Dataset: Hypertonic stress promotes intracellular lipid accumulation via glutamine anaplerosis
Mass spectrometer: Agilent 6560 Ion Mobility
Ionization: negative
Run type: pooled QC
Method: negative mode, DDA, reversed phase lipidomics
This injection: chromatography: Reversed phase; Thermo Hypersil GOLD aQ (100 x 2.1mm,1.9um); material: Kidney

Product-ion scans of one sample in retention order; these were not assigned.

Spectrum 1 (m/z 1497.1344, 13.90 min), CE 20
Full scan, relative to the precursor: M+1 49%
1497.143:100 795.571:53 701.527:27 700.528:23 726.542:22 794.569:19 727.547:16 752.556:12 796.248:10 753.564:8 768.545:8 691.037:7 726.483:7 1479.044:7

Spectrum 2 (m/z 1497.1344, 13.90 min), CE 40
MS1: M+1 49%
700.529:100 726.541:72 701.533:66 753.558:53 794.565:53 752.558:47 281.245:42 727.547:38 769.556:34 283.263:29 768.557:24 282.252:21 795.577:20 329.234:14

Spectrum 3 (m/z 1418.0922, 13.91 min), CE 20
700.529:100 1418.096:50 281.246:18 701.532:10 866.624:8 1126.856:7 541.347:6 1262.094:5 700.943:4 502.980:4 865.603:4 1372.360:3 716.511:3 830.584:2

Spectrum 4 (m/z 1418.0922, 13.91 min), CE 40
700.529:100 281.247:24 701.531:9 253.218:8 154.845:6

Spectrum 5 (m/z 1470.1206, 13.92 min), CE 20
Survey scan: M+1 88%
1470.127:100 768.552:43 726.543:41 700.529:38 727.537:10 281.253:10 701.531:5 1396.993:5 462.295:4 766.539:4 742.540:3 826.459:3 730.112:3 1451.172:3

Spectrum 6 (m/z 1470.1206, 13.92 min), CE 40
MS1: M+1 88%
726.543:100 281.246:64 700.528:58 768.552:29 766.556:13 305.248:12 752.562:11 283.265:8 444.285:7 727.547:7 753.557:5 701.537:5 465.319:4 768.505:4

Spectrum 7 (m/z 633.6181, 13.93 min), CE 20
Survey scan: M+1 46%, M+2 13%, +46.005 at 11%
633.617:100 111.006:7 332.054:6 444.984:5 420.013:4 449.004:4 573.021:3 452.992:3 405.095:2 509.007:2 402.970:2 533.054:2 290.992:2 486.985:1

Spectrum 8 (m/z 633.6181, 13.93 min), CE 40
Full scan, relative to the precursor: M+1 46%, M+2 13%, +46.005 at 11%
633.619:100 413.002:7 371.978:5 298.013:5 453.998:5 373.993:4 384.001:4 463.015:3 282.977:2 366.013:2 405.010:1 128.991:1 103.109:1 329.782:1

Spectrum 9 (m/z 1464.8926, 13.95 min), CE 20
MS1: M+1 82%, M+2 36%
1464.892:100 1071.036:6 530.818:3 290.082:3 878.079:3 992.887:2 256.235:2 744.847:2 702.547:1 584.437:1 760.516:1 1440.719:1 701.642:1 288.146:1

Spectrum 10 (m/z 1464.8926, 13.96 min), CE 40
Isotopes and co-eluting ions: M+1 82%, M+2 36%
1464.892:100 290.087:8 1173.792:5 1174.791:5 262.089:3 1293.919:3 673.483:3 817.049:3 701.534:3 143.032:3 281.248:2 722.642:2 1211.090:2 1447.877:2

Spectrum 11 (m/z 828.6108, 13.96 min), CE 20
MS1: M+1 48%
768.589:100 319.264:35 769.594:33 828.615:12 466.326:12 293.248:8 307.263:8 444.048:7 492.339:6 644.981:5 277.213:5 474.318:4 728.511:4 471.391:3

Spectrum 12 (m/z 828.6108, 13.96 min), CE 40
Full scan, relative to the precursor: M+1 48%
319.262:100 333.280:12 192.986:11 275.269:11 305.244:11 321.278:11 535.962:11 168.039:10 423.990:9 307.267:7 281.254:5 768.584:5 279.237:4 288.289:4

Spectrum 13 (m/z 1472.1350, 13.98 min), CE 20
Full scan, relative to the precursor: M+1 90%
1472.133:100 768.557:72 726.543:72 702.554:29 728.558:24 700.528:16 770.563:15 727.535:14 751.553:9 701.532:9 281.254:8 744.556:7 752.555:7 305.260:7

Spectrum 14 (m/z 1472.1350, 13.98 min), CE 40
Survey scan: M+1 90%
726.546:100 728.557:66 702.541:49 768.552:44 281.250:32 727.548:22 305.248:21 283.260:15 700.529:11 701.529:10 1111.086:9 752.559:7 255.232:6 729.570:6

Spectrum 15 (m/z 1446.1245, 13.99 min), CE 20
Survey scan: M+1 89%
1446.124:100 700.529:44 726.547:23 702.534:19 727.545:13 444.286:12 282.246:12 701.530:11 281.248:11 199.085:9 880.593:7 444.454:6 728.547:6 427.972:6

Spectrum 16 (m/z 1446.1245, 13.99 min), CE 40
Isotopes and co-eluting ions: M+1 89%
700.528:100 702.539:58 281.247:46 726.543:19 728.553:17 701.529:14 438.297:12 307.260:11 401.250:8 436.286:8 1075.002:6 702.408:5 1441.861:5 436.264:4

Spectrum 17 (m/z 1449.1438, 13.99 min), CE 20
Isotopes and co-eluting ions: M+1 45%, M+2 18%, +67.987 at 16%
1449.136:100 702.543:57 703.551:41 543.018:14 1081.664:14 587.887:12 729.566:11 728.555:10 701.526:8 1188.031:8 281.244:7 743.539:7 700.524:6 730.577:5

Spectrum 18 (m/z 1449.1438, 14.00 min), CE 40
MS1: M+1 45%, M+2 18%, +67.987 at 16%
703.548:100 702.544:93 281.251:51 728.558:22 729.565:21 704.559:11 701.529:10 253.216:10 1449.165:10 666.504:8 700.522:7 282.250:7 905.010:6 438.303:6

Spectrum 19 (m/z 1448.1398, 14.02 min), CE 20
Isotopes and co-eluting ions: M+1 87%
1448.138:100 702.546:60 728.557:27 703.551:12 265.145:7 729.573:4 676.059:4 281.249:4 727.543:4 701.516:4 133.073:3 728.406:2 703.707:2 702.165:2

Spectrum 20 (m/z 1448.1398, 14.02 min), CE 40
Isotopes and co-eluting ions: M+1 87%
702.544:100 281.248:40 728.557:24 703.543:17 701.533:13 727.548:11 700.536:6 1438.863:6 438.296:4 702.508:4 420.286:3 1103.025:3 754.999:2 726.538:2

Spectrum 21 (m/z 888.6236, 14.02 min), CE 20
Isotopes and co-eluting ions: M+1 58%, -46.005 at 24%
888.623:100 425.323:6 828.645:3 641.975:3 377.988:2 406.778:2 573.004:2 283.731:1 803.070:1 828.040:1 886.886:1

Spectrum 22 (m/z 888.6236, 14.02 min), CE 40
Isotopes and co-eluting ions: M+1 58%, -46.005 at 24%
888.622:100 305.243:6 326.032:5 581.311:4 379.321:3 240.998:3 826.652:3 309.272:3 575.031:2 297.032:2 241.013:2 442.996:2 773.034:1 730.761:1

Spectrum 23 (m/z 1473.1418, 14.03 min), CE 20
1473.143:100 727.550:49 726.548:42 728.557:32 756.555:12 752.557:12 753.553:12 762.572:9 768.550:9 754.574:7 700.529:7 768.514:7 726.936:5 753.017:5

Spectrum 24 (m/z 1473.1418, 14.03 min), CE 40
726.541:100 727.545:98 728.559:76 753.562:24 307.267:21 702.542:21 1438.861:20 752.554:18 281.247:17 769.548:15 703.548:14 768.543:14 700.522:14 1438.914:13

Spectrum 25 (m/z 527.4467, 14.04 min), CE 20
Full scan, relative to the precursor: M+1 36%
527.448:100 229.154:5 466.958:4 176.016:3 353.308:2 231.175:2 379.000:1 111.041:1 438.508:1

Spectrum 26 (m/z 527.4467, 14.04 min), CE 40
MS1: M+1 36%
527.448:100 231.178:32 257.155:30 275.160:27 241.120:7 229.157:6 242.138:5 512.586:3 525.308:2 524.234:1 275.222:1 231.222:1 194.146:1

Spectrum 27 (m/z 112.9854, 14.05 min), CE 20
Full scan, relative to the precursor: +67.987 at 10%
112.791:100

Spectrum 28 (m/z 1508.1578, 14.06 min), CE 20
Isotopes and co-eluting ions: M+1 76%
790.594:100 791.600:71 788.549:69 762.568:23 1508.147:20 730.575:19 731.583:16 792.593:15 791.664:12 789.544:9 764.575:9 764.596:9 768.589:8 763.568:8

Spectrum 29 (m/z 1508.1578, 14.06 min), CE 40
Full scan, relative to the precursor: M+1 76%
730.575:100 731.580:44 255.235:41 788.552:35 790.590:29 704.562:28 728.563:25 702.543:22 791.591:21 281.250:17 764.576:13 789.542:10 448.320:9 765.585:9

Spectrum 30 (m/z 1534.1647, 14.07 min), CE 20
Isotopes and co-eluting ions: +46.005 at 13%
788.549:100 790.595:46 1534.167:35 791.594:29 816.607:15 728.553:13 281.246:12 730.579:11 832.590:9 754.578:8 789.552:7 856.600:6 701.504:5 787.526:5

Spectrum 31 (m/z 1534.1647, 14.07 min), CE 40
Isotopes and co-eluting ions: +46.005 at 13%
788.543:100 701.509:47 730.576:33 728.559:30 754.575:18 702.518:13 790.591:12 731.578:11 283.266:11 789.548:8 704.566:8 757.595:8 419.250:8 756.584:8

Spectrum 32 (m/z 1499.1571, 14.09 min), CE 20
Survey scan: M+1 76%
1499.153:100 752.561:91 753.552:50 726.544:20 727.545:15 485.222:14 506.292:13 756.542:10 334.280:10 399.403:10 790.590:8 766.591:7 779.570:7 307.262:6

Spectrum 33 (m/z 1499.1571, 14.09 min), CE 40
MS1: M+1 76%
753.563:100 752.557:62 727.549:26 726.545:18 333.279:17 307.263:13 305.246:7 308.269:7 779.570:6 140.008:6 728.557:6 1438.887:6 334.281:5 436.275:5

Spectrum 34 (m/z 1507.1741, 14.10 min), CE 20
790.597:100 730.576:22 764.584:15 791.598:13 788.537:10 281.247:6 255.229:6 762.509:4 761.821:3 765.574:3 761.524:3 776.563:3 731.567:3 752.549:3

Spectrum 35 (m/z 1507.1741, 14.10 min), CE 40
730.575:100 790.598:40 788.536:16 704.558:10 281.247:10 731.578:10 760.516:7 761.500:6 791.596:6 752.560:6 281.219:5 701.517:5 728.563:4 1438.875:4

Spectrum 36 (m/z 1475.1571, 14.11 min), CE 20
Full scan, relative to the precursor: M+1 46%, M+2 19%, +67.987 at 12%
1475.156:100 728.555:61 729.564:36 727.547:14 726.536:12 1235.019:12 765.575:12 768.541:12 702.543:11 752.561:10 281.254:9 1439.097:7 1438.861:7 1203.985:7

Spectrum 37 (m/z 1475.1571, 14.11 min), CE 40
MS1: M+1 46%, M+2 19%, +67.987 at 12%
728.554:100 729.563:57 281.250:31 727.547:28 755.568:19 730.565:18 1438.874:15 745.555:15 307.264:13 1439.878:13 703.548:11 726.525:10 1440.878:9 702.538:9

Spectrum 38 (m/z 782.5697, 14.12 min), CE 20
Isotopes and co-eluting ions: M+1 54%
319.263:100 782.570:77 283.264:67 225.745:18 335.284:15 430.024:14 597.992:12 472.439:10 333.280:10 730.570:10 591.027:10 542.403:9 321.285:8 639.038:8

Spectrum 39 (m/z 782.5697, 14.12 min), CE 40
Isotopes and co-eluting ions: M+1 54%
319.263:100 283.265:25 255.229:13 379.974:11 320.255:10 335.305:9 309.277:8 338.989:7 388.013:6 256.234:5 556.958:5 603.391:5 320.996:5 480.300:4

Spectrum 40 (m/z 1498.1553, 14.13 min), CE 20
752.560:100 1498.147:79 726.536:14 744.549:12 333.279:9 778.583:7 1121.053:7 305.243:7 753.568:6 754.563:4 779.579:2

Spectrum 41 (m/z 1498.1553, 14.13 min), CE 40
752.560:100 333.280:27 778.571:10 726.543:8 307.263:7 753.562:7 744.558:6 727.542:5 506.022:4 281.248:4 768.550:3 1498.135:3 306.249:3 477.342:3

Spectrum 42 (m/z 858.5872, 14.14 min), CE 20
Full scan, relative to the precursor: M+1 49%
112.986:100 798.594:35 309.276:9 714.048:8 305.248:7 284.265:6 695.047:4 307.256:3 730.555:3 797.595:3 840.714:2 113.025:2

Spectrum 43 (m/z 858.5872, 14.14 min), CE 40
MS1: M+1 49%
112.985:100 281.250:51 429.736:34 306.246:31 285.272:29 284.260:25 574.022:25 567.015:16 283.266:15 169.045:15 140.978:13 289.087:13 732.005:9 214.022:9

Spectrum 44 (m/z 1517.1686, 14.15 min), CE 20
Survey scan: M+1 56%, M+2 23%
1517.167:100 744.552:45 745.559:40 771.574:12 770.568:11 789.559:9 703.547:7 772.568:6 746.554:5 705.534:5 281.251:4 756.596:4 1453.092:3 108.916:3

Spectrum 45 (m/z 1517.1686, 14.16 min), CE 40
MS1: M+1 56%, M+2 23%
745.560:100 744.553:99 281.249:39 771.571:26 283.260:17 770.564:16 282.250:6 744.447:6 788.541:5 692.789:5 745.509:5 789.559:4 480.308:4 284.270:4

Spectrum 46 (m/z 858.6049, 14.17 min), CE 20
798.601:100 112.985:33 309.279:29 281.248:18 799.603:10 799.552:7 499.984:4 428.333:4 242.072:4 282.245:3 186.977:3 283.264:3 305.249:3 534.356:2

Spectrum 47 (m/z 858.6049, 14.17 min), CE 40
281.248:100 309.279:60 112.984:8 535.361:5 335.293:4 168.040:4 310.280:4 725.502:3 839.057:3 306.976:3 795.124:3 224.066:3 534.362:3 515.797:3

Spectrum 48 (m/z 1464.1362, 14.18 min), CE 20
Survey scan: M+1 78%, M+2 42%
744.555:100 1464.135:60 745.560:21 746.557:16 744.393:5 747.560:5 718.533:3 778.572:3 1438.912:3 1153.974:2

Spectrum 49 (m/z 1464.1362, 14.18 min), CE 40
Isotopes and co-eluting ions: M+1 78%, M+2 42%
744.554:100 281.247:20 283.265:19 745.560:12 480.307:6 140.012:5 746.558:4 1438.863:3 290.004:3 744.487:2 282.247:2 718.523:2

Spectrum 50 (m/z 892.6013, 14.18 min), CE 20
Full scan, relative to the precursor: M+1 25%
892.601:100 832.620:9 726.037:9 554.288:7 705.126:7 225.004:7 832.655:6 168.986:5 873.044:5 341.175:5 315.044:5 425.985:5 769.062:5 581.300:5

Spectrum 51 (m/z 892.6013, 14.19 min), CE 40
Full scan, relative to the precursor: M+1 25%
310.281:100 892.604:64 804.748:44 259.021:44 394.994:39 171.007:39 447.281:36 309.278:32 328.238:32 525.001:28 283.263:28 581.308:26 311.292:23 331.026:20

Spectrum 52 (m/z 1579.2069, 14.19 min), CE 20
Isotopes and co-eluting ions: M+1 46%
1579.202:100 832.603:89 833.610:82 790.595:74 791.602:60 730.576:17 1519.198:15 834.621:13 772.506:11 772.582:10 731.500:7 859.627:6 281.248:6 731.578:6

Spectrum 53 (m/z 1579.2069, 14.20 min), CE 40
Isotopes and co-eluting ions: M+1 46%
772.587:100 730.573:92 731.580:84 773.590:70 832.607:45 790.599:39 833.604:38 281.248:22 791.600:20 282.250:10 492.350:10 731.518:10 757.585:7 256.347:7

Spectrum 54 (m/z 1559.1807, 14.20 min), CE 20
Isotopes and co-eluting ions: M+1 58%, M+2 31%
1559.181:100 745.556:44 744.553:25 770.562:13 812.540:11 814.561:10 813.538:10 787.521:7 816.615:6 749.514:4 788.547:4 192.681:4 779.560:4 1144.900:3

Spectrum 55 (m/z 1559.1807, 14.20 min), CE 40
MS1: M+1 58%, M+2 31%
744.554:100 745.558:90 770.576:38 281.249:26 283.264:22 812.542:15 771.577:9 756.585:8 253.219:6 746.550:5 813.553:5 694.970:5 747.183:5 728.521:4

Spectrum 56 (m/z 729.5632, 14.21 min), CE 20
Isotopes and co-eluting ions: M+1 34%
729.561:100 307.264:54 308.269:53 421.296:20 266.287:18 190.994:14 282.251:12 308.213:11 525.014:8 267.233:5 267.849:4 403.027:3 307.378:3 281.242:2

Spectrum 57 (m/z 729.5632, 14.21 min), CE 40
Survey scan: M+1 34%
308.267:100 307.264:79 282.247:44 281.249:40 439.301:35 310.278:29 546.015:20 648.400:12 428.965:10 691.053:10 469.728:7 281.746:6 438.305:6 281.280:6

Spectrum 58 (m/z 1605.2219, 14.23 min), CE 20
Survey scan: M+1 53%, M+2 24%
833.609:100 1605.220:82 832.608:65 816.617:55 817.614:39 1545.201:31 756.587:25 773.592:19 772.594:19 757.588:17 798.593:15 859.625:11 858.613:10 730.573:10

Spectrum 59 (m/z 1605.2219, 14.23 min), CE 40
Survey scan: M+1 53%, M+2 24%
773.585:100 756.589:62 757.594:60 772.592:51 832.608:42 817.612:23 816.608:20 833.606:15 730.573:11 256.236:10 282.255:9 758.604:8 281.244:7 798.602:7

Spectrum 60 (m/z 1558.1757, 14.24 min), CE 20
1558.174:100 744.555:59 770.562:11 812.541:8 745.555:4 1468.889:4 1394.161:3 774.529:3 1287.302:2 838.549:2 312.592:2

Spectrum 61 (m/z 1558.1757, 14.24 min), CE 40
744.553:100 770.568:61 745.560:22 283.264:16 281.247:9 158.151:7 336.294:6 812.538:5 305.249:4 771.570:4 744.429:4 1520.078:4 1472.070:4 309.282:3

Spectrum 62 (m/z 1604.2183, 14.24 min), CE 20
832.605:100 816.613:83 1604.219:74 756.587:32 772.576:23 817.609:16 858.621:14 798.619:11 790.603:11 821.557:9 1544.190:9 833.614:9 859.615:8 816.535:8

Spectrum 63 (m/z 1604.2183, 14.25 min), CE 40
772.585:100 756.592:81 816.612:36 832.610:26 798.607:25 757.588:21 773.589:17 112.985:11 283.264:11 858.623:10 281.247:7 817.614:7 833.617:6 773.521:5

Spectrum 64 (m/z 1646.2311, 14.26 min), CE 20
858.624:100 832.605:89 1646.223:71 772.585:38 112.983:20 859.613:18 798.604:10 799.604:8 745.554:8 229.690:7 1628.147:7 901.572:6 815.572:5 901.786:5

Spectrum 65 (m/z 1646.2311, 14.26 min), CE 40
772.588:100 798.601:88 832.604:53 858.624:44 773.584:16 859.625:12 309.277:12 281.248:11 799.596:10 1586.188:5 798.804:4 773.528:4 833.620:4 802.028:4

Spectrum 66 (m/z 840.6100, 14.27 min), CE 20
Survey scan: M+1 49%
780.590:100 283.266:15 333.278:14 507.004:10 780.544:10 781.594:10 332.262:9 256.230:9 781.552:8 753.534:8 780.503:7 820.983:7 307.262:6 782.601:6

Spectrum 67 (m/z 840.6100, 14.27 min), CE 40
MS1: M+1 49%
333.278:100 283.264:47 305.248:45 307.270:44 284.266:34 289.285:23 544.005:23 303.228:19 447.310:18 494.360:18 168.043:17 306.244:16 634.967:15 492.343:15

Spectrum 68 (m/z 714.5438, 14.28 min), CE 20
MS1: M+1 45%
281.248:100 714.544:75 295.265:65 267.230:41 309.280:22 140.012:17 253.216:12 269.022:12 413.000:10 632.017:9 432.298:9 433.283:9 296.266:9 187.052:9

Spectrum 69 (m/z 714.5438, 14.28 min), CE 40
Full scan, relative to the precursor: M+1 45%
295.265:100 281.248:70 267.234:45 389.244:18 450.981:15 159.070:12 289.180:11 325.021:10 171.987:9 464.315:7 140.009:6 518.083:4 113.931:3 450.304:3

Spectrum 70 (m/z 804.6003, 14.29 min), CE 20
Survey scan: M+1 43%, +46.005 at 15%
744.610:100 744.553:54 281.245:15 745.562:10 745.603:8 743.595:8 253.215:6 309.279:6 744.162:5 550.004:3 717.531:3 746.884:3 496.443:3 745.299:3

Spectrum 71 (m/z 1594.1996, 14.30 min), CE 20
1594.202:100 832.607:92 806.592:60 772.586:14 408.010:8 835.628:8 807.588:8 1576.174:6 1153.002:6 376.208:6 808.519:6 745.549:5 437.266:5 807.934:5

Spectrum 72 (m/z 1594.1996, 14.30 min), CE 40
746.571:100 772.586:70 806.591:41 832.607:34 255.234:23 805.628:22 833.614:17 744.597:17 745.611:16 780.601:15 778.569:12 283.261:11 804.617:11 773.591:11

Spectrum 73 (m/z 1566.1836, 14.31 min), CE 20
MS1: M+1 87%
1566.182:100 778.576:65 1535.422:10 803.633:9 832.604:9 752.546:5 112.984:5 1547.063:5 737.058:5 779.581:4 779.016:3 780.874:3 744.608:3 780.375:3

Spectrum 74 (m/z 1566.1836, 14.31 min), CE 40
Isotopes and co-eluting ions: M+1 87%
778.575:100 779.574:16 331.263:10 718.567:7 333.279:6 757.602:6 281.247:5 745.559:5 1566.173:5 446.296:5 255.224:4 332.269:4 464.312:4 779.259:4

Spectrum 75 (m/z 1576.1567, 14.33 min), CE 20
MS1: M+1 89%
788.544:100 1576.151:28 789.552:12 830.656:8 832.604:6 701.515:5 796.579:5 673.549:4 1096.611:4 808.234:4 772.568:3 803.572:3 786.526:3 702.560:3

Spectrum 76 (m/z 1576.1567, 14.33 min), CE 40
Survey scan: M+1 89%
788.545:100 789.553:14 701.509:13 281.244:8 743.605:7 772.587:6 770.621:6 804.619:6 833.591:6 1261.269:5 702.501:4 745.556:4 769.627:4 773.582:3

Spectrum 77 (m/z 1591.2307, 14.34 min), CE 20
803.627:100 743.602:38 1591.239:37 832.610:35 833.604:14 804.625:13 1531.180:12 911.480:9 804.572:8 254.123:6 772.597:6 806.591:5 769.631:5 802.593:5

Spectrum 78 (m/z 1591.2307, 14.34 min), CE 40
743.610:100 803.629:31 772.586:20 744.619:15 832.611:14 769.616:7 281.251:6 655.966:5 780.590:5 743.706:5 804.625:5 1126.554:5 1531.206:5 331.263:4

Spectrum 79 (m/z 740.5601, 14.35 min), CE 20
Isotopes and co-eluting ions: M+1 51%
321.275:100 740.565:99 295.270:55 596.996:31 281.249:23 712.105:22 282.258:20 700.106:16 462.296:14 436.265:14 723.039:14 352.981:13 309.264:12 419.282:11

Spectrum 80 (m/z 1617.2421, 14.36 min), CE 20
829.639:100 1617.250:76 769.624:37 832.606:31 858.628:21 803.629:21 833.621:18 830.653:18 884.125:17 1276.559:14 743.608:14 1557.211:14 772.603:13 1327.303:12

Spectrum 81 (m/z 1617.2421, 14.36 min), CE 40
769.626:100 743.607:26 829.648:25 772.587:21 803.623:12 832.590:11 828.589:10 833.603:9 770.625:8 830.628:6 798.611:6 1464.804:6 773.568:6 770.653:5

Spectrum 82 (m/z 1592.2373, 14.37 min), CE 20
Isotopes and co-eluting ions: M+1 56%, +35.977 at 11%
804.634:100 803.628:69 1592.241:51 744.615:33 832.607:21 743.591:18 743.622:12 1533.196:11 830.650:9 1532.223:8 833.616:7 822.558:7 788.097:7 804.712:4

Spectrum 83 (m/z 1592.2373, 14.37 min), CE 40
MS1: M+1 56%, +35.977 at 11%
744.609:100 743.608:68 803.630:33 772.588:23 804.628:23 773.587:15 744.558:13 778.563:10 245.002:7 137.024:7 778.588:6 832.611:5 1017.978:5 849.578:4

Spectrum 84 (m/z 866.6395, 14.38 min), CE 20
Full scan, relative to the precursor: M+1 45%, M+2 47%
806.621:100 255.233:22 807.641:12 333.286:9 490.320:8 494.348:8 568.395:7 329.247:7 492.318:7 289.049:5 807.384:4 847.108:4 474.328:4 640.084:4

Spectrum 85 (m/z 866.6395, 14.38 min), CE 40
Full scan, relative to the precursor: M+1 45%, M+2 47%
255.234:100 331.263:73 283.262:26 806.626:17 329.244:14 813.768:10 311.288:9 568.402:9 224.981:8 450.959:8 605.601:7 540.371:7 563.004:7 490.340:6

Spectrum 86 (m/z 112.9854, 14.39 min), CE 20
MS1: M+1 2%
104.743:100 101.331:60

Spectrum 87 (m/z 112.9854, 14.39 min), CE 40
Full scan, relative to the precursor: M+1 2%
101.997:100

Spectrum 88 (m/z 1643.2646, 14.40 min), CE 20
1643.266:100 855.660:84 795.636:26 829.639:16 832.609:16 858.625:12 1583.238:12 856.670:10 325.854:9 830.637:8 769.621:7 788.545:7 783.603:7 980.677:7

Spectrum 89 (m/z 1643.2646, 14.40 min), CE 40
795.638:100 855.660:41 772.589:22 796.644:16 769.623:15 798.594:7 832.601:6 501.999:5 829.650:4 168.029:3 833.604:3 743.603:3 856.673:3 825.542:3

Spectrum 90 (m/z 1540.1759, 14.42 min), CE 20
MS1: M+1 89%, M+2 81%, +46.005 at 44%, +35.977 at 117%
1540.183:100 752.561:47 1064.561:23 780.591:22 186.128:14 753.562:13 788.525:13 743.592:12 1523.155:10 305.241:10 770.580:10 742.570:8 422.837:8 804.637:8

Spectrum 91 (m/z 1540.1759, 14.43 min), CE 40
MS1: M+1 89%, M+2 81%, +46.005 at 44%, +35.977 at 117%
752.560:100 305.249:41 333.271:15 753.561:11 569.389:8 781.592:7 779.569:6 742.578:6 780.579:5 766.549:5 418.277:5 678.450:5 1522.179:5 861.466:4
